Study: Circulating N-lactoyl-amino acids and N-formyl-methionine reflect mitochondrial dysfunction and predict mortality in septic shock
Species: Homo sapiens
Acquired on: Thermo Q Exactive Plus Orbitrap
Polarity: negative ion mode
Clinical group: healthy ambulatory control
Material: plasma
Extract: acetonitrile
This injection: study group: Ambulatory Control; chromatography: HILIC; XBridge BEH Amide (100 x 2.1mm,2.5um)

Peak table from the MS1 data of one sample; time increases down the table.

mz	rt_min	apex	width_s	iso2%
89.961	1.57	3.6e5	5	-
246.960	1.57	3.1e5	6	-
136.974	1.57	3.0e5	6	-
195.103	1.57	2.7e5	7	-
742.540	1.57	2.1e5	5	-
90.734	1.57	1.9e5	6	-
279.614	1.57	1.8e5	5	-
827.595	1.57	1.6e5	9	-
726.545	1.57	1.6e5	5	-
93.002	1.57	1.5e5	8	-
223.061	1.57	1.2e5	6	-
698.513	1.57	9.7e4	5	-
228.124	1.57	8.7e4	5	-
90.845	1.57	8.3e4	7	-
425.255	1.57	7.8e4	6	-
830.592	1.57	5.8e4	7	-
225.125	1.57	5.7e4	5	-
203.997	1.57	3.8e4	6	-
341.270	1.57	3.4e4	6	-
148.040	1.59	6.5e5	5	-
211.025	1.59	5.4e5	8	-
124.991	1.59	4.6e5	5	-
227.997	1.59	3.6e5	5	-
121.102	1.59	3.4e5	5	-
84.951	1.59	3.1e5	6	-
155.108	1.59	3.0e5	7	-
265.181	1.59	2.5e5	11	-
337.239	1.59	2.3e5	6	-
315.254	1.59	2.2e5	5	-
313.239	1.59	2.0e5	5	-
128.035	1.59	1.6e5	9	-
387.185	1.59	1.5e5	6	-
232.119	1.59	1.4e5	5	-
247.155	1.59	1.3e5	8	-
119.025	1.59	1.1e5	5	-
313.120	1.59	1.1e5	13	-
181.087	1.59	9.2e4	20	-
123.045	1.59	8.5e4	6	-
199.007	1.59	8.0e4	5	-
298.120	1.59	7.0e4	11	-
217.062	1.59	6.5e4	14	-
792.576	1.59	6.4e4	6	-
96.960	1.59	6.0e4	7	-
90.010	1.59	5.9e4	67	-
255.114	1.59	5.8e4	13	-
183.103	1.61	8.2e5	6	-
761.581	1.61	7.5e5	7	-
211.134	1.61	6.7e5	5	-
221.082	1.61	5.8e5	5	-
201.150	1.61	5.5e5	5	-
202.051	1.61	5.5e5	5	-
151.040	1.61	5.4e5	5	-
759.566	1.61	4.9e5	5	-
173.118	1.61	3.3e5	8	-
199.134	1.61	2.4e5	5	-
507.273	1.61	2.2e5	4	-
787.597	1.61	1.7e5	5	-
311.223	1.61	1.4e5	5	-
277.145	1.61	1.4e5	5	-
461.368	1.61	1.3e5	6	-
224.971	1.61	9.3e4	7	-
862.555	1.61	9.3e4	6	-
229.181	1.61	9.1e4	13	-
267.091	1.61	9.1e4	14	-
201.113	1.61	7.6e4	8	-
389.270	1.61	6.1e4	11	-
219.077	1.61	5.4e4	6	-
169.087	1.61	5.4e4	11	-
208.976	1.61	4.5e4	11	-
171.066	1.61	3.4e4	5	-
94.030	1.61	2.8e4	26	-
134.895	1.63	5.5e5	6	-
138.056	1.63	3.8e5	12	-
417.213	1.63	2.7e5	5	-
136.891	1.63	1.8e5	5	-
498.290	1.63	1.3e5	4	-
744.566	1.63	1.1e5	7	-
733.550	1.63	8.4e4	6	-
167.071	1.63	6.1e4	11	-
159.103	1.65	5.0e5	6	-
263.129	1.65	4.8e5	6	-
211.059	1.65	3.8e5	7	-
85.030	1.65	2.4e5	15	-
281.101	1.65	1.3e5	5	-
127.015	1.65	1.3e5	8	-
439.374	1.65	1.2e5	5	-
423.240	1.65	5.2e4	11	-
194.043	1.65	3.7e4	8	-
128.260	1.65	3.7e4	13	-
129.859	1.65	3.6e4	13	-
136.991	1.65	2.9e4	11	-
177.040	1.67	8.4e5	11	-
73.030	1.67	5.9e5	5	-
113.036	1.67	4.8e5	11	-
247.082	1.67	2.5e5	6	-
819.553	1.67	1.3e5	7	-
217.988	1.67	8.2e4	13	-
223.798	1.67	7.3e4	15	-
821.565	1.67	7.2e4	6	-
221.800	1.67	6.8e4	5	-
225.796	1.67	5.6e4	5	-
219.987	1.67	5.0e4	8	-
141.092	1.69	6.7e5	16	-
188.048	1.69	3.4e5	6	-
538.352	1.69	3.4e5	5	-
158.037	1.69	2.9e5	5	-
464.315	1.69	1.8e5	5	-
243.899	1.69	1.8e5	12	-
608.393	1.69	1.5e5	5	-
173.061	1.69	1.3e5	5	-
481.281	1.69	1.2e5	6	-
738.436	1.69	1.1e5	4	-
483.297	1.69	1.0e5	4	-
297.124	1.69	9.4e4	6	-
200.093	1.69	8.7e4	6	-
606.378	1.69	8.5e4	5	-
203.071	1.69	7.6e4	5	-
253.135	1.69	6.5e4	8	-
128.072	1.69	6.4e4	19	-
110.976	1.69	5.1e4	9	-
214.833	1.69	4.5e4	8	-
585.353	1.71	5.2e5	5	-
585.331	1.71	4.8e5	5	-
583.337	1.71	3.7e5	6	-
254.623	1.71	3.6e5	4	-
462.299	1.71	2.7e5	5	-
161.914	1.71	2.2e5	13	-
584.358	1.71	1.9e5	5	-
508.340	1.71	1.8e5	5	-
652.420	1.71	1.8e5	6	-
605.322	1.71	1.8e5	5	-
609.331	1.71	1.6e5	6	-
650.405	1.71	1.5e5	6	-
110.958	1.71	1.3e5	11	-
159.887	1.71	4.6e4	11	-
139.040	1.71	3.1e4	25	-
77.015	1.71	2.7e4	24	-
600.331	1.73	6.5e5	5	-
568.362	1.73	4.7e5	5	-
449.255	1.73	3.6e5	5	-
436.284	1.73	3.5e5	5	-
114.020	1.73	2.3e5	14	-
648.388	1.73	1.9e5	7	-
506.325	1.73	1.6e5	5	-
512.250	1.73	9.3e4	5	-
294.073	1.73	8.0e4	13	-
78.959	1.73	4.4e4	11	-
843.659	1.73	4.0e4	24	-
435.252	1.73	3.9e4	8	-
581.321	1.75	4.6e5	7	20
540.331	1.75	3.9e5	8	-
231.078	1.75	2.5e5	14	-
504.308	1.75	2.0e5	6	-
125.900	1.75	1.8e5	20	-
566.384	1.75	1.6e5	6	-
409.236	1.75	1.3e5	7	-
564.331	1.75	8.6e4	6	-
526.293	1.75	7.5e4	5	-
138.589	1.75	7.0e4	6	-
150.921	1.75	6.3e4	8	-
212.835	1.75	3.6e4	8	-
531.306	1.75	3.2e4	18	-
500.279	1.77	7.4e5	7	-
624.388	1.77	6.3e5	7	9
114.936	1.77	4.7e5	8	-
255.631	1.77	1.8e5	6	-
576.331	1.77	8.5e4	6	-
481.887	1.77	3.4e4	5	-
104.026	1.77	2.8e4	12	-
552.331	1.79	4.8e5	7	-
478.294	1.79	4.4e5	7	-
540.366	1.79	1.9e5	6	-
710.404	1.79	1.6e5	11	-
535.315	1.79	7.8e4	6	-
191.056	1.79	6.0e4	11	-
416.022	1.79	3.5e4	58	-
143.991	1.79	3.3e4	13	-
115.921	1.79	3.1e4	8	-
129.052	1.81	5.0e5	8	-
498.263	1.81	9.6e4	7	-
162.940	1.81	7.8e4	8	-
211.088	1.81	7.6e4	11	-
214.033	1.81	7.2e4	8	-
869.675	1.81	7.2e4	18	-
180.055	1.81	4.5e4	12	-
263.023	1.81	3.9e4	12	-
161.024	1.81	3.7e4	13	-
166.015	1.81	3.4e4	15	-
476.278	1.83	7.9e5	7	-
394.056	1.83	2.5e5	8	-
885.550	1.83	1.8e5	6	-
153.019	1.83	1.7e5	14	-
759.566	1.83	1.5e5	7	-
171.074	1.83	7.6e4	8	-
297.075	1.83	6.9e4	14	-
246.098	1.83	6.7e4	6	-
171.076	1.83	6.5e4	7	-
171.089	1.83	6.2e4	6	-
122.025	1.83	5.2e4	44	-
152.011	1.83	5.1e4	12	-
871.690	1.83	4.8e4	35	-
169.048	1.83	4.1e4	10	-
425.124	1.83	3.9e4	11	-
169.018	1.83	3.9e4	14	-
398.124	1.83	3.7e4	17	-
887.558	1.83	3.5e4	6	-
175.043	1.83	3.0e4	14	-
240.036	1.83	3.0e4	6	-
117.030	1.85	7.2e5	12	-
452.279	1.85	7.1e5	7	-
116.043	1.85	3.9e5	4	-
136.892	1.85	2.8e5	6	-
526.315	1.85	1.3e5	6	-
262.955	1.85	1.1e5	11	-
325.950	1.85	1.1e5	8	-
164.035	1.85	9.9e4	13	-
135.895	1.85	9.6e4	8	-
733.550	1.85	4.3e4	7	-
211.098	1.85	4.2e4	14	-
159.041	1.85	3.1e4	7	-
155.062	1.85	2.9e4	13	-
132.868	1.87	3.6e5	12	-
167.837	1.87	9.0e4	8	-
249.113	1.87	4.3e4	16	-
300.049	1.87	4.0e4	10	-
307.970	1.87	3.2e4	6	-
274.079	1.87	3.0e4	5	-
171.987	1.87	2.9e4	6	-
130.066	1.89	1.2e5	14	-
169.834	1.89	1.1e5	8	-
213.044	1.89	9.7e4	10	-
331.061	1.89	7.4e4	12	-
158.871	1.89	6.7e4	13	-
101.981	1.89	5.4e4	8	-
171.832	1.89	4.6e4	11	-
239.129	1.89	4.5e4	17	-
119.947	1.89	3.8e4	8	-
203.129	1.89	3.6e4	20	-
133.992	1.91	1.9e5	12	-
171.103	1.91	1.5e5	23	-
136.863	1.91	1.1e5	13	-
133.051	1.91	6.1e4	10	-
481.281	1.91	5.3e4	12	-
175.985	1.91	5.2e4	13	-
197.118	1.91	3.9e4	17	-
439.374	1.91	3.6e4	18	-
608.394	1.91	3.3e4	11	-
311.104	1.91	3.3e4	11	-
295.808	1.91	2.9e4	91	-
87.045	1.93	5.7e5	17	-
171.056	1.93	3.7e5	24	-
211.084	1.93	1.8e5	13	-
538.352	1.93	6.2e4	23	-
367.037	1.93	5.4e4	10	-
83.036	1.93	5.3e4	8	-
116.050	1.93	5.3e4	16	-
160.868	1.93	5.0e4	13	-
183.066	1.93	5.0e4	16	-
451.307	1.93	4.7e4	22	-
165.019	1.93	4.0e4	18	-
199.018	1.93	4.0e4	10	-
166.984	1.93	4.0e4	14	-
175.025	1.93	3.5e4	8	-
268.997	1.93	3.4e4	11	-
298.931	1.93	3.3e4	7	-
100.986	1.93	3.2e4	7	-
537.251	1.93	3.2e4	16	-
95.980	1.93	3.0e4	14	-
116.929	1.95	5.2e5	12	-
197.043	1.95	1.7e5	13	-
584.357	1.95	1.1e5	14	-
193.087	1.95	9.1e4	18	-
582.341	1.95	8.2e4	30	-
216.078	1.95	7.2e4	16	-
213.017	1.95	7.1e4	11	-
172.088	1.95	6.1e4	13	-
202.995	1.95	4.0e4	11	-
162.020	1.95	3.9e4	11	-
168.981	1.95	3.3e4	7	-
196.994	1.95	2.9e4	6	-
257.176	1.95	2.7e4	8	-
172.040	1.95	2.7e4	19	-
94.981	1.97	6.7e5	14	-
242.176	1.97	2.9e5	18	-
391.286	1.97	2.2e5	26	-
134.865	1.97	1.9e5	13	-
136.991	1.97	1.5e5	10	-
227.129	1.97	1.3e5	10	-
610.373	1.97	1.3e5	13	-
172.958	1.97	1.3e5	12	-
121.041	1.97	1.0e5	11	-
160.040	1.97	7.0e4	12	-
117.929	1.97	5.9e4	12	-
179.071	1.97	4.9e4	16	-
329.115	1.97	4.6e4	16	-
146.082	1.97	4.3e4	10	-
604.327	1.97	4.2e4	16	-
182.032	1.97	4.1e4	14	-
638.404	1.97	4.0e4	11	-
532.299	1.97	3.6e4	17	-
271.083	1.97	3.6e4	14	-
253.069	1.97	3.6e4	7	-
197.093	1.97	3.4e4	17	-
174.056	1.97	3.4e4	13	-
179.035	1.99	1.1e5	18	-
186.077	1.99	1.0e5	18	-
76.970	1.99	8.2e4	14	-
176.072	1.99	7.8e4	12	-
127.076	1.99	7.4e4	14	-
96.970	1.99	7.2e4	11	-
462.299	1.99	6.1e4	28	-
221.067	1.99	5.6e4	12	-
155.033	1.99	5.6e4	11	-
198.114	1.99	4.6e4	25	-
161.028	1.99	4.1e4	30	-
176.984	1.99	3.7e4	10	-
175.097	1.99	2.7e4	8	-
143.035	1.99	2.7e4	18	-
165.056	2.01	4.4e5	18	-
194.013	2.01	9.3e4	19	-
200.129	2.01	8.2e4	14	-
132.997	2.01	3.5e4	10	-
159.103	2.03	6.9e5	22	-
115.043	2.03	1.2e5	14	-
125.036	2.03	6.8e4	13	-
142.087	2.03	5.6e4	19	-
300.200	2.03	4.0e4	26	-
634.373	2.03	3.9e4	10	-
147.045	2.05	8.3e4	18	-
80.914	2.05	6.8e4	8	-
120.909	2.05	3.9e4	17	-
252.764	2.05	3.5e4	16	-
242.970	2.05	3.4e4	6	-
410.987	2.05	3.0e4	5	-
171.848	2.07	1.4e5	19	-
331.130	2.07	1.4e5	12	-
305.679	2.07	1.4e5	17	-
246.770	2.07	7.9e4	17	-
427.051	2.07	3.5e4	7	-
163.051	2.07	3.4e4	12	-
174.907	2.07	3.2e4	14	-
375.605	2.09	1.7e5	13	-
885.550	2.09	1.6e5	8	18
250.766	2.09	1.4e5	17	-
253.967	2.09	1.0e5	12	102
294.690	2.09	7.8e4	11	-
127.040	2.09	6.4e4	43	-
80.942	2.09	5.8e4	10	-
241.767	2.09	5.8e4	13	-
207.051	2.09	5.7e4	14	-
329.658	2.09	5.5e4	12	-
415.054	2.09	5.1e4	12	-
331.655	2.09	4.6e4	12	-
176.905	2.09	3.3e4	13	-
318.986	2.09	3.1e4	11	-
169.850	2.11	4.3e5	19	-
189.004	2.11	3.7e5	16	-
115.004	2.11	3.0e5	12	-
205.901	2.11	2.1e5	10	-
301.683	2.11	2.1e5	17	-
218.896	2.11	2.0e5	11	-
296.689	2.11	1.8e5	10	-
298.686	2.11	1.6e5	11	-
228.954	2.11	1.4e5	11	-
243.765	2.11	1.3e5	13	-
198.799	2.11	1.1e5	11	-
203.903	2.11	1.1e5	10	-
270.928	2.11	9.5e4	14	-
300.683	2.11	7.4e4	11	-
147.066	2.11	7.3e4	16	-
224.963	2.11	7.2e4	10	-
226.961	2.11	7.1e4	11	-
245.764	2.11	6.1e4	13	-
200.797	2.11	5.4e4	12	-
417.052	2.11	5.3e4	16	-
603.289	2.11	5.2e4	12	-
233.932	2.11	4.8e4	10	-
266.918	2.11	4.1e4	11	-
676.159	2.11	3.6e4	10	-
663.165	2.11	3.4e4	10	-
444.052	2.11	3.4e4	16	-
661.169	2.11	3.1e4	5	-
471.212	2.11	3.1e4	8	-
160.843	2.13	6.5e5	11	-
180.827	2.13	6.4e5	12	-
184.823	2.13	5.7e5	12	-
162.841	2.13	3.4e5	11	-
158.845	2.13	3.2e5	11	-
179.844	2.13	3.1e5	16	-
224.763	2.13	2.4e5	19	-
226.956	2.13	1.2e5	11	-
220.894	2.13	1.1e5	11	-
216.898	2.13	9.7e4	11	-
207.899	2.13	9.2e4	10	-
578.257	2.13	5.0e4	12	-
162.920	2.13	4.7e4	16	-
302.680	2.13	2.7e4	8	-
222.765	2.15	3.2e5	19	-
167.852	2.15	2.9e5	19	-
337.004	2.15	2.0e5	13	-
